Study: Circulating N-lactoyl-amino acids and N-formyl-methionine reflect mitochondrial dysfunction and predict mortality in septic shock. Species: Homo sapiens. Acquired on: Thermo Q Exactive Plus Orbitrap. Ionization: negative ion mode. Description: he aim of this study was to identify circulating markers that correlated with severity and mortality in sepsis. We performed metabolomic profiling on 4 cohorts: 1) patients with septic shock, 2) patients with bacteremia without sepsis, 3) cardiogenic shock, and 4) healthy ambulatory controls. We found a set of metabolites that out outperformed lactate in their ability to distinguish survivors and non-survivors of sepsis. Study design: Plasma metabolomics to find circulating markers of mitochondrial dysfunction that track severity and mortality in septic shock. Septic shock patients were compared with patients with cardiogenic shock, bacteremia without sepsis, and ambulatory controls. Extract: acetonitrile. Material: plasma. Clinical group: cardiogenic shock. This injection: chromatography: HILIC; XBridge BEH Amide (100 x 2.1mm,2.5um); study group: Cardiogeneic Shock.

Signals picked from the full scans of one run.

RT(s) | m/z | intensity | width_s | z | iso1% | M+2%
413 | 273.942 | 3.5e4 | 19 | - | - | -
413 | 296.998 | 3.5e4 | 11 | - | - | -
414 | 96.970 | 3.3e5 | 12 | - | - | -
414 | 191.109 | 2.5e5 | 9 | - | - | -
414 | 91.030 | 2.3e5 | 5 | - | - | -
414 | 372.970 | 1.0e5 | 15 | - | - | -
414 | 448.990 | 8.9e4 | 31 | - | - | -
414 | 658.068 | 5.4e4 | 23 | - | - | -
414 | 111.005 | 4.6e4 | 12 | - | - | -
414 | 123.048 | 3.8e4 | 13 | - | - | -
414 | 261.073 | 3.7e4 | 16 | - | - | -
414 | 366.996 | 3.6e4 | 12 | - | - | -
414 | 666.089 | 3.5e4 | 14 | - | - | -
415 | 147.030 | 4.9e5 | 133 | - | - | -
415 | 161.046 | 3.6e5 | 330 | - | - | -
415 | 191.039 | 1.0e5 | 15 | - | - | -
415 | 190.997 | 7.4e4 | 12 | - | - | -
415 | 628.141 | 3.7e4 | 17 | - | - | -
415 | 195.562 | 3.4e4 | 5 | - | - | -
417 | 433.015 | 2.9e5 | 21 | 1 | 12 | -
417 | 74.025 | 9.6e4 | 434 | - | - | -
417 | 191.111 | 8.7e4 | 8 | - | - | -
417 | 335.158 | 4.0e4 | 5 | - | - | -
417 | 688.071 | 3.5e4 | 7 | - | - | -
417 | 519.040 | 3.2e4 | 12 | - | - | -
417 | 527.024 | 3.0e4 | 7 | - | - | -
418 | 94.981 | 3.2e5 | 15 | - | - | -
418 | 143.916 | 1.4e5 | 46 | - | - | -
418 | 196.976 | 1.0e5 | 6 | - | - | -
418 | 703.033 | 8.5e4 | 17 | - | - | -
418 | 649.120 | 6.1e4 | 13 | - | - | -
418 | 293.135 | 6.0e4 | 9 | - | - | -
418 | 709.050 | 4.9e4 | 16 | - | - | -
418 | 299.156 | 4.4e4 | 7 | - | - | -
418 | 680.050 | 3.4e4 | 18 | - | - | -
418 | 353.018 | 3.3e4 | 8 | - | - | -
418 | 368.985 | 3.2e4 | 31 | - | - | -
418 | 427.008 | 3.0e4 | 12 | - | - | -
418 | 247.057 | 2.8e4 | 6 | - | - | -
419 | 335.047 | 4.9e5 | 34 | - | - | -
